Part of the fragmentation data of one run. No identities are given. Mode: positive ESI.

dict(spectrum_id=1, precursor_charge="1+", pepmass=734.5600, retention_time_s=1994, ms2=[
    (716.580,100),
    (184.009,95),
    (496.383,17),
    (549.533,8),
    (184.942,7)
])

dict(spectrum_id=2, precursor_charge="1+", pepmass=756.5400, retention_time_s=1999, ms2=[
    (184.016,100),
    (184.997,28),
    (185.984,12),
    (615.524,6),
    (255.178,4),
    (697.555,4)
])

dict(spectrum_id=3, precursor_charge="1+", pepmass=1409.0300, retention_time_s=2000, ms2=[
    (705.575,100),
    (704.584,83),
    (719.655,17),
    (718.578,10),
    (678.629,7),
    (887.715,6),
    (1350.039,6),
    (679.560,5),
    (731.591,5),
    (888.728,4)
])

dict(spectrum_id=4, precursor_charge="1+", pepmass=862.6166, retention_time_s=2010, ms2=[
    (184.072,100),
    (207.997,25),
    (543.434,14),
    (236.028,13),
    (146.981,11),
    (264.266,10),
    (120.965,8),
    (374.232,6),
    (158.205,6),
    (354.751,6),
    (813.392,6),
    (529.525,5),
    (753.643,5),
    (347.864,5)
])

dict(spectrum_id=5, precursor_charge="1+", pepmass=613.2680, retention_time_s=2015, ms2=[
    (596.175,100),
    (239.179,43),
    (339.992,16),
    (557.451,7),
    (327.319,4)
])

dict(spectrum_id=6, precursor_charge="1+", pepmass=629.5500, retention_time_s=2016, ms2=[
    (341.276,100),
    (342.285,46),
    (343.269,26),
    (345.256,26),
    (271.203,10),
    (611.466,6),
    (289.204,6),
    (267.167,5),
    (573.463,4)
])

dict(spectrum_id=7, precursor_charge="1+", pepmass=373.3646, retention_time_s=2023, ms2=[
    (355.335,100),
    (93.037,73),
    (357.107,27),
    (317.206,14),
    (281.290,9),
    (316.286,7),
    (356.367,4)
])

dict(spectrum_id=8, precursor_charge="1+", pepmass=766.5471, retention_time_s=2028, ms2=[
    (184.009,100),
    (625.535,81),
    (748.530,31),
    (679.456,30),
    (403.258,22),
    (749.522,18),
    (375.217,14),
    (364.238,11),
    (706.521,7),
    (624.599,6),
    (184.934,6),
    (707.561,5),
    (406.298,4),
    (392.287,4)
])

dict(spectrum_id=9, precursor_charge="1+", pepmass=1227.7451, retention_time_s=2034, ms2=[
    (1209.796,100),
    (1006.796,38),
    (1024.649,35),
    (900.623,24),
    (844.733,20),
    (1154.758,20),
    (1164.893,19),
    (862.673,17),
    (753.599,17),
    (520.574,16),
    (1098.659,16),
    (990.725,15),
    (1210.893,15),
    (752.605,14)
])

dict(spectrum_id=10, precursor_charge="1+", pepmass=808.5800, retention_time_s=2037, ms2=[
    (790.635,100),
    (184.023,79),
    (482.394,31),
    (650.498,23),
    (649.490,14),
    (621.482,7),
    (184.914,6),
    (537.395,6),
    (667.657,5),
    (666.500,5),
    (623.535,5),
    (678.522,5)
])

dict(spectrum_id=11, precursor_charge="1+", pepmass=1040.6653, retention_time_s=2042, ms2=[
    (1022.706,100),
    (536.499,23),
    (860.738,12),
    (554.573,6),
    (878.690,5)
])

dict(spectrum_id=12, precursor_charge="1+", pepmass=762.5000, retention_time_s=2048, ms2=[
    (621.501,100),
    (577.540,16),
    (184.021,11)
])

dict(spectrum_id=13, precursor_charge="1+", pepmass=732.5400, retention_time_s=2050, ms2=[
    (184.013,100),
    (185.012,26),
    (185.993,11)
])

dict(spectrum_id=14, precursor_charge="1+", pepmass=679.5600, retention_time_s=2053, ms2=[
    (623.379,100),
    (661.473,92),
    (184.019,85),
    (184.996,24),
    (595.416,17),
    (567.329,14),
    (605.372,6),
    (607.409,6),
    (624.032,6),
    (186.015,6)
])

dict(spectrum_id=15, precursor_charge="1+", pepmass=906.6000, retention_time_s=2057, ms2=[
    (888.610,100),
    (646.576,73),
    (877.475,32),
    (717.260,29),
    (183.985,18),
    (832.472,14),
    (282.960,14),
    (734.472,14),
    (821.640,14),
    (645.604,14),
    (765.547,13),
    (808.569,13),
    (287.112,12),
    (605.705,12)
])

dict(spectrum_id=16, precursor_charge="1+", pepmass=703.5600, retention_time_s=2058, ms2=[
    (184.035,100),
    (184.993,19),
    (685.582,13),
    (186.024,7)
])

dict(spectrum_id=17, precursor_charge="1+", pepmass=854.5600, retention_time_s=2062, ms2=[
    (655.591,100),
    (184.025,58),
    (836.677,22),
    (794.534,20),
    (795.515,16),
    (669.586,10),
    (837.666,6)
])

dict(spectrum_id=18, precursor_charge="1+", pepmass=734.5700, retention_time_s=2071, ms2=[
    (183.980,100),
    (593.512,13),
    (716.532,12),
    (480.335,10),
    (549.489,7),
    (184.979,5),
    (691.463,5)
])

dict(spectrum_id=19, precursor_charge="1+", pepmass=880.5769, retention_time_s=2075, ms2=[
    (184.016,100),
    (556.537,74),
    (821.533,43),
    (862.586,25),
    (718.625,14),
    (793.556,12),
    (681.659,10),
    (697.575,9),
    (820.749,8),
    (806.634,8),
    (579.628,8),
    (538.591,6),
    (605.570,6),
    (695.694,5)
])

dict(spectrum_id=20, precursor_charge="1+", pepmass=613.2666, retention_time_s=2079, ms2=[
    (596.276,100),
    (239.185,43),
    (595.637,30),
    (557.359,28),
    (327.297,20),
    (339.965,17),
    (594.728,8),
    (269.273,5)
])

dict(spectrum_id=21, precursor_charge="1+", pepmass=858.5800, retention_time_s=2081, ms2=[
    (184.024,100),
    (184.996,21),
    (673.588,11),
    (186.018,6),
    (840.548,4)
])

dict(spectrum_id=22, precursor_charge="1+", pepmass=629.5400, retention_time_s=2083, ms2=[
    (341.279,100),
    (342.289,47),
    (343.279,26),
    (345.274,24),
    (271.213,10),
    (611.431,6),
    (289.194,6),
    (573.433,5),
    (267.223,5),
    (555.528,5)
])

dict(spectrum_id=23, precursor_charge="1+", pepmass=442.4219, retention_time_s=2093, ms2=[
    (442.425,100),
    (298.285,70),
    (171.076,32),
    (270.239,16),
    (299.280,8),
    (199.097,8),
    (316.252,4),
    (387.154,4),
    (425.271,4),
    (424.243,3),
    (271.286,3)
])

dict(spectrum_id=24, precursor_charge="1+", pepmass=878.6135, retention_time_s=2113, ms2=[
    (860.648,100),
    (819.565,53),
    (536.526,29),
    (579.568,14),
    (695.617,11),
    (577.558,10),
    (605.651,9),
    (820.579,5),
    (861.808,5)
])

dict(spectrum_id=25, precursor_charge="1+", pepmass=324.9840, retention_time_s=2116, ms2=[
    (269.129,100),
    (307.175,94),
    (268.153,22),
    (306.285,21),
    (255.119,19),
    (289.313,18),
    (251.244,16),
    (281.196,15),
    (293.321,15),
    (283.251,13),
    (209.222,12),
    (111.134,10),
    (211.062,10),
    (279.259,9)
])

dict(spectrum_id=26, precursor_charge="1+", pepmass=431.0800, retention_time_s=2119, ms2=[
    (342.998,100),
    (342.008,20),
    (341.009,17),
    (360.982,5)
])

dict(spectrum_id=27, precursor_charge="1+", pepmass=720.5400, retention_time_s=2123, ms2=[
    (184.006,100),
    (185.004,27),
    (362.217,21),
    (186.005,9),
    (702.546,9),
    (359.224,6)
])

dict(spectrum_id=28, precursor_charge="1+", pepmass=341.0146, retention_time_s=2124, ms2=[
    (324.955,100),
    (323.265,23),
    (285.213,21),
    (267.202,10),
    (305.278,9),
    (284.157,8),
    (266.247,7),
    (95.088,6),
    (325.957,5),
    (97.092,4),
    (248.246,4),
    (322.270,4),
    (109.046,4)
])

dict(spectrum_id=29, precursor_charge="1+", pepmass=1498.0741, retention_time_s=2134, ms2=[
    (780.556,100),
    (718.522,84),
    (794.579,13),
    (806.612,10),
    (732.531,8),
    (1439.106,6),
    (963.688,5),
    (901.689,5),
    (692.578,5)
])

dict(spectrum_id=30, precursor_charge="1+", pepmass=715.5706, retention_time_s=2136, ms2=[
    (574.520,100),
    (184.016,71),
    (697.592,10),
    (573.523,8),
    (656.447,4)
])

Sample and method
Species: Homo sapiens
Acquired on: LTQ Orbitrap Velos
Study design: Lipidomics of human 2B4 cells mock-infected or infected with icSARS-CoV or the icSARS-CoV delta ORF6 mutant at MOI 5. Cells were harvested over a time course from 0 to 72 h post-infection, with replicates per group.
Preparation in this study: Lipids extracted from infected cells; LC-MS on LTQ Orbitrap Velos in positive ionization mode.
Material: cells
Method: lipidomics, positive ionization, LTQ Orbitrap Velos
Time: 12 h post-infection
Dose: MOI 5
Strain: 2B4
Treatment: icSARS-CoV delta ORF6 mutant infection
Study: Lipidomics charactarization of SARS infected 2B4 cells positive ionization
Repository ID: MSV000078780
